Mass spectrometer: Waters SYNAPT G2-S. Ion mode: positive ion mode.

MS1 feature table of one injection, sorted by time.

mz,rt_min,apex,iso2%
302.196,2.00,1.6e3,-
396.124,2.00,9.8e2,-
170.081,2.02,7.6e3,-
151.112,2.02,7.0e3,-
208.134,2.02,6.0e3,-
123.117,2.02,5.7e3,-
493.281,2.02,5.1e3,-
244.100,2.02,4.9e3,-
195.077,2.02,2.6e3,-
180.112,2.02,2.2e3,-
153.055,2.02,2.1e3,-
107.086,2.02,2.0e3,-
371.131,2.02,1.9e3,-
248.128,2.02,1.9e3,-
125.060,2.02,1.5e3,-
105.070,2.02,1.4e3,-
264.090,2.02,1.3e3,-
259.107,2.02,9.9e2,-
214.144,2.02,7.0e2,-
159.081,2.02,6.5e2,-
196.097,2.04,3.5e3,-
252.087,2.04,2.8e3,-
236.091,2.04,2.7e3,-
283.114,2.04,2.3e3,-
342.190,2.04,1.5e3,-
439.157,2.04,1.1e3,-
262.109,2.04,1.1e3,-
244.155,2.04,1.0e3,-
319.126,2.05,5.2e3,-
237.123,2.05,4.1e3,-
192.102,2.05,3.7e3,-
353.084,2.05,3.5e3,-
206.081,2.05,2.2e3,-
295.165,2.05,2.1e3,-
149.108,2.05,1.3e3,-
360.193,2.05,1.1e3,-
296.147,2.05,8.0e2,-
121.028,2.05,6.1e2,-
164.108,2.05,5.8e2,-
294.145,2.07,6.1e3,-
251.089,2.07,5.7e3,-
118.065,2.07,4.9e3,-
144.045,2.07,4.5e3,-
242.139,2.07,3.3e3,-
316.126,2.07,3.3e3,-
252.121,2.07,3.1e3,-
264.122,2.07,2.8e3,-
137.096,2.07,2.7e3,-
241.105,2.07,1.6e3,-
427.194,2.07,1.5e3,-
269.136,2.07,1.3e3,-
266.151,2.07,1.0e3,-
233.118,2.07,1.0e3,-
280.165,2.09,5.3e3,-
163.039,2.09,4.4e3,-
410.104,2.09,2.5e3,-
456.098,2.09,2.3e3,-
174.055,2.09,1.9e3,-
245.127,2.09,1.0e3,-
194.081,2.11,8.8e3,-
243.113,2.11,7.9e3,-
253.155,2.11,6.2e3,-
187.123,2.11,5.8e3,-
249.110,2.11,4.6e3,-
428.137,2.11,4.4e3,-
123.044,2.11,4.3e3,-
329.154,2.11,3.1e3,-
135.044,2.11,3.1e3,-
389.128,2.11,1.7e3,-
239.091,2.11,1.4e3,-
266.103,2.11,1.3e3,-
250.109,2.11,1.1e3,-
150.092,2.12,7.2e3,-
265.155,2.12,7.1e3,-
209.117,2.12,6.7e3,-
149.096,2.12,6.4e3,-
154.123,2.12,5.6e3,-
191.107,2.12,5.2e3,-
162.092,2.12,4.3e3,-
120.081,2.12,4.3e3,-
209.136,2.12,3.7e3,-
167.106,2.12,3.6e3,-
343.136,2.12,3.0e3,-
227.128,2.12,2.8e3,-
222.111,2.12,2.8e3,-
267.120,2.12,2.6e3,-
131.086,2.12,2.3e3,-
121.101,2.12,1.8e3,-
375.156,2.12,7.2e2,-
223.144,2.14,4.4e3,-
163.112,2.14,3.5e3,-
197.117,2.14,3.3e3,-
365.157,2.14,3.0e3,-
209.154,2.14,1.8e3,-
189.091,2.14,1.2e3,-
441.191,2.14,1.2e3,-
293.137,2.14,7.1e2,-
211.144,2.16,8.0e3,-
225.160,2.16,5.9e3,-
279.170,2.16,2.5e3,-
